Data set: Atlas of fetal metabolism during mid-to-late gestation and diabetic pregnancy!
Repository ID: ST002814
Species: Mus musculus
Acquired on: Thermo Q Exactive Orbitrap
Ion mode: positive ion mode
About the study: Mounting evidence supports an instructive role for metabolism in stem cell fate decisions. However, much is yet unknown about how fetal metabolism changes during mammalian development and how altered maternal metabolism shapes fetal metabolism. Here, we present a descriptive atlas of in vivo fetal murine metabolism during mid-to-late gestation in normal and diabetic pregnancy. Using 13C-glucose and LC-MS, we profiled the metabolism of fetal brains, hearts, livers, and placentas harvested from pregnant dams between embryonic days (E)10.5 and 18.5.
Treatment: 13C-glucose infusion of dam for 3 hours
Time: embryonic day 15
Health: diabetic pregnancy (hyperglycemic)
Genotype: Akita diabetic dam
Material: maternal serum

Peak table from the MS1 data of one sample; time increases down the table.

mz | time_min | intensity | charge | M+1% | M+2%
222.0518 | 2.26 | 3.5e5 | - | - | -
100.0758 | 2.26 | 2.7e5 | - | - | -
283.2256 | 2.26 | 2.3e5 | - | - | -
383.3251 | 2.26 | 1.9e5 | - | - | -
189.1308 | 2.26 | 1.3e5 | - | - | -
138.0908 | 2.26 | 1.0e5 | - | - | -
203.1269 | 2.26 | 8.1e4 | - | - | -
589.5636 | 2.31 | 9.0e4 | - | - | -
432.2361 | 2.31 | 8.6e4 | - | - | -
156.1014 | 2.35 | 2.5e5 | - | - | -
245.0370 | 2.35 | 1.8e5 | - | - | -
218.1743 | 2.35 | 1.5e5 | - | - | -
212.1279 | 2.35 | 7.3e4 | - | - | -
256.1537 | 2.35 | 6.4e4 | - | - | -
313.3198 | 2.41 | 3.0e5 | - | - | -
283.2330 | 2.41 | 1.7e5 | - | - | -
201.1301 | 2.41 | 1.7e5 | - | - | -
86.0604 | 2.41 | 1.5e5 | - | - | -
190.0492 | 2.41 | 1.3e5 | - | - | -
183.1122 | 2.41 | 1.3e5 | - | - | -
461.3352 | 2.41 | 1.3e5 | - | - | -
223.1532 | 2.41 | 9.7e4 | - | - | -
342.3099 | 2.45 | 2.9e5 | - | - | -
202.0524 | 2.45 | 1.4e5 | - | - | -
299.2977 | 2.45 | 1.4e5 | - | - | -
132.1016 | 2.45 | 1.3e5 | - | - | -
402.3096 | 2.45 | 1.1e5 | - | - | -
251.0477 | 2.45 | 1.0e5 | - | - | -
210.1094 | 2.45 | 8.1e4 | - | - | -
204.0683 | 2.45 | 7.2e4 | - | - | -
220.1359 | 2.45 | 5.7e4 | - | - | -
510.2805 | 2.45 | 5.7e4 | - | - | -
150.0578 | 2.51 | 2.0e5 | - | - | -
201.0825 | 2.51 | 1.2e5 | - | - | -
410.0958 | 2.51 | 8.4e4 | - | - | -
214.1541 | 2.51 | 6.9e4 | - | - | -
127.0499 | 2.51 | 5.3e4 | - | - | -
192.0682 | 2.56 | 2.6e5 | - | - | -
130.0860 | 2.56 | 1.8e5 | - | - | -
609.3422 | 2.56 | 1.5e5 | 1 | 55 | -
124.0965 | 2.56 | 9.3e4 | - | - | -
449.1429 | 2.56 | 5.8e4 | - | - | -
123.0393 | 2.62 | 1.4e5 | - | - | -
159.1123 | 2.62 | 1.3e5 | - | - | -
123.0907 | 2.62 | 1.2e5 | - | - | -
136.0389 | 2.62 | 1.2e5 | - | - | -
123.0583 | 2.62 | 9.6e4 | - | - | -
124.0521 | 2.62 | 9.0e4 | - | - | -
175.0473 | 2.62 | 6.8e4 | - | - | -
828.5473 | 2.62 | 5.2e4 | - | - | -
176.0370 | 2.66 | 2.8e5 | - | - | -
160.0963 | 2.66 | 2.4e5 | - | - | -
123.0410 | 2.66 | 1.4e5 | - | - | -
434.3357 | 2.66 | 1.1e5 | - | - | -
123.0597 | 2.66 | 8.9e4 | - | - | -
385.3407 | 2.71 | 3.4e5 | - | - | -
190.1067 | 2.71 | 3.0e5 | - | - | -
158.0806 | 2.71 | 2.3e5 | - | - | -
206.0843 | 2.71 | 1.4e5 | - | - | -
116.0705 | 2.71 | 9.6e4 | - | - | -
304.2985 | 2.71 | 7.1e4 | - | - | -
391.2824 | 2.71 | 4.9e4 | - | - | -
207.1584 | 2.71 | 4.8e4 | - | - | -
228.1223 | 2.71 | 4.8e4 | - | - | -
380.0853 | 2.76 | 2.3e5 | - | - | -
250.0925 | 2.76 | 2.1e5 | - | - | -
262.0230 | 2.76 | 1.7e5 | - | - | -
154.0493 | 2.76 | 1.5e5 | - | - | -
190.0857 | 2.76 | 1.1e5 | - | - | -
429.3126 | 2.76 | 7.5e4 | - | - | -
130.0648 | 2.76 | 6.6e4 | - | - | -
153.0150 | 2.76 | 5.3e4 | - | - | -
201.1016 | 2.76 | 4.0e4 | - | - | -
309.3248 | 2.81 | 2.8e5 | 1 | 21 | -
188.0912 | 2.81 | 2.3e5 | - | - | -
282.2103 | 2.81 | 1.0e5 | - | - | -
277.0631 | 2.81 | 5.7e4 | - | - | -
217.1061 | 2.81 | 5.2e4 | - | - | -
167.0731 | 2.81 | 3.9e4 | - | - | -
122.0809 | 2.81 | 3.6e4 | - | - | -
246.1326 | 2.81 | 3.2e4 | - | - | -
148.1327 | 2.87 | 3.6e5 | - | - | -
142.0858 | 2.87 | 1.7e5 | - | - | -
271.0735 | 2.87 | 1.2e5 | - | - | -
139.0497 | 2.87 | 1.0e5 | - | - | -
231.1330 | 2.87 | 9.6e4 | - | - | -
85.0650 | 2.87 | 4.2e4 | - | - | -
144.0650 | 2.92 | 1.6e5 | - | - | -
282.3116 | 2.92 | 1.1e5 | - | - | -
109.0318 | 2.92 | 6.5e4 | - | - | -
125.0707 | 2.92 | 5.4e4 | - | - | -
232.1173 | 2.92 | 3.5e4 | - | - | -
208.0630 | 2.92 | 3.3e4 | - | - | -
170.0805 | 2.92 | 3.1e4 | - | - | -
232.1534 | 2.97 | 2.7e5 | 1 | 13 | -
168.0649 | 2.97 | 8.8e4 | - | - | -
178.0527 | 2.97 | 7.6e4 | - | - | -
118.1225 | 2.97 | 4.6e4 | - | - | -
157.0966 | 2.97 | 3.6e4 | - | - | -
207.1234 | 2.97 | 3.3e4 | - | - | -
146.9798 | 2.97 | 2.7e4 | - | - | -
590.3580 | 3.02 | 3.7e5 | 1 | 38 | -
281.2940 | 3.02 | 3.5e5 | - | - | -
286.1021 | 3.02 | 1.8e5 | - | - | -
169.0602 | 3.02 | 1.8e5 | - | - | -
151.0609 | 3.02 | 1.0e5 | - | - | -
168.1013 | 3.02 | 9.9e4 | - | - | -
136.0211 | 3.02 | 5.7e4 | - | - | -
656.3361 | 3.02 | 3.6e4 | - | - | -
136.0753 | 3.02 | 2.9e4 | - | - | -
213.1589 | 3.02 | 2.4e4 | - | - | -
282.1557 | 3.07 | 2.4e5 | - | - | -
154.0606 | 3.07 | 6.6e4 | - | - | -
211.1433 | 3.07 | 3.8e4 | - | - | -
134.0808 | 3.07 | 3.6e4 | - | - | -
804.5485 | 3.07 | 3.4e4 | - | - | -
137.0454 | 3.07 | 3.4e4 | - | - | -
224.0909 | 3.12 | 2.8e5 | - | - | -
282.1472 | 3.12 | 1.5e5 | - | - | -
283.1025 | 3.12 | 1.2e5 | - | - | -
256.1646 | 3.12 | 9.0e4 | - | - | -
192.0645 | 3.12 | 6.1e4 | - | - | -
280.1335 | 3.12 | 4.2e4 | - | - | -
245.1487 | 3.12 | 3.9e4 | - | - | -
160.0751 | 3.12 | 3.5e4 | - | - | -
304.2468 | 3.12 | 3.1e4 | - | - | -
219.0175 | 3.18 | 1.3e5 | - | - | -
283.2313 | 3.18 | 7.8e4 | - | - | -
242.0989 | 3.18 | 7.4e4 | - | - | -
276.1946 | 3.18 | 7.0e4 | - | - | -
228.0621 | 3.18 | 5.4e4 | - | - | -
282.3032 | 3.18 | 5.3e4 | - | - | -
113.0708 | 3.18 | 4.2e4 | - | - | -
102.0914 | 3.18 | 4.0e4 | - | - | -
215.1382 | 3.18 | 3.8e4 | - | - | -
405.2215 | 3.18 | 3.7e4 | - | - | -
536.5208 | 3.18 | 3.6e4 | - | - | -
196.1689 | 3.18 | 3.2e4 | - | - | -
329.0036 | 3.18 | 3.1e4 | - | - | -
874.7810 | 3.18 | 3.1e4 | - | - | -
240.9993 | 3.18 | 3.1e4 | - | - | -
236.0442 | 3.18 | 2.9e4 | - | - | -
212.2001 | 3.18 | 2.8e4 | - | - | -
288.2521 | 3.18 | 2.8e4 | - | - | -
244.0361 | 3.18 | 2.4e4 | - | - | -
223.1068 | 3.23 | 1.9e5 | - | - | -
282.3456 | 3.23 | 9.2e4 | - | - | -
276.1797 | 3.23 | 6.2e4 | - | - | -
221.0146 | 3.23 | 4.7e4 | - | - | -
282.3166 | 3.23 | 4.3e4 | - | - | -
150.1120 | 3.23 | 3.9e4 | - | - | -
341.3148 | 3.23 | 3.4e4 | - | - | -
101.0710 | 3.23 | 3.1e4 | - | - | -
246.0729 | 3.23 | 2.9e4 | - | - | -
482.3225 | 3.23 | 2.6e4 | - | - | -
180.1013 | 3.23 | 2.5e4 | - | - | -
282.3252 | 3.28 | 2.7e5 | 1 | 18 | -
217.1175 | 3.28 | 9.9e4 | - | - | -
415.2971 | 3.28 | 7.4e4 | - | - | -
145.0967 | 3.28 | 5.1e4 | - | - | -
231.0831 | 3.28 | 5.0e4 | - | - | -
454.2907 | 3.28 | 4.9e4 | - | - | -
234.1499 | 3.28 | 4.2e4 | - | - | -
225.0943 | 3.28 | 3.7e4 | - | - | -
199.1686 | 3.28 | 3.2e4 | - | - | -
113.0345 | 3.28 | 2.5e4 | - | - | -
268.1030 | 3.33 | 1.6e5 | - | - | -
620.3146 | 3.33 | 5.7e4 | - | - | -
261.0279 | 3.33 | 5.5e4 | - | - | -
282.3331 | 3.39 | 1.6e5 | - | - | -
124.0391 | 3.39 | 8.7e4 | - | - | -
144.9817 | 3.39 | 5.4e4 | - | - | -
313.1743 | 3.39 | 4.7e4 | - | - | -
253.2629 | 3.39 | 4.1e4 | - | - | -
413.3355 | 3.39 | 2.8e4 | - | - | -
258.1074 | 3.44 | 1.7e5 | - | - | -
151.0861 | 3.44 | 6.9e4 | - | - | -
257.9796 | 3.44 | 6.8e4 | - | - | -
248.0690 | 3.44 | 6.4e4 | - | - | -
156.0414 | 3.44 | 4.0e4 | - | - | -
228.2676 | 3.44 | 3.0e4 | - | - | -
361.1995 | 3.44 | 2.8e4 | - | - | -
231.0426 | 3.44 | 2.5e4 | - | - | -
182.0807 | 3.44 | 2.2e4 | - | - | -
391.9590 | 3.44 | 1.8e4 | - | - | -
241.1536 | 3.49 | 1.3e5 | 1 | 16 | -
242.1127 | 3.49 | 8.8e4 | - | - | -
126.0659 | 3.49 | 5.5e4 | - | - | -
340.1011 | 3.49 | 4.8e4 | - | - | -
257.1122 | 3.49 | 4.7e4 | - | - | -
309.1433 | 3.49 | 4.2e4 | - | - | -
226.1275 | 3.49 | 4.2e4 | - | - | -
208.0631 | 3.49 | 3.0e4 | - | - | -
134.0440 | 3.49 | 2.9e4 | - | - | -
215.1746 | 3.49 | 2.3e4 | - | - | -
262.1923 | 3.49 | 1.9e4 | - | - | -
401.2458 | 3.49 | 1.7e4 | - | - | -
146.0807 | 3.54 | 1.2e5 | - | - | -
250.1275 | 3.54 | 9.8e4 | 1 | 23 | -
213.0516 | 3.54 | 7.8e4 | - | - | -
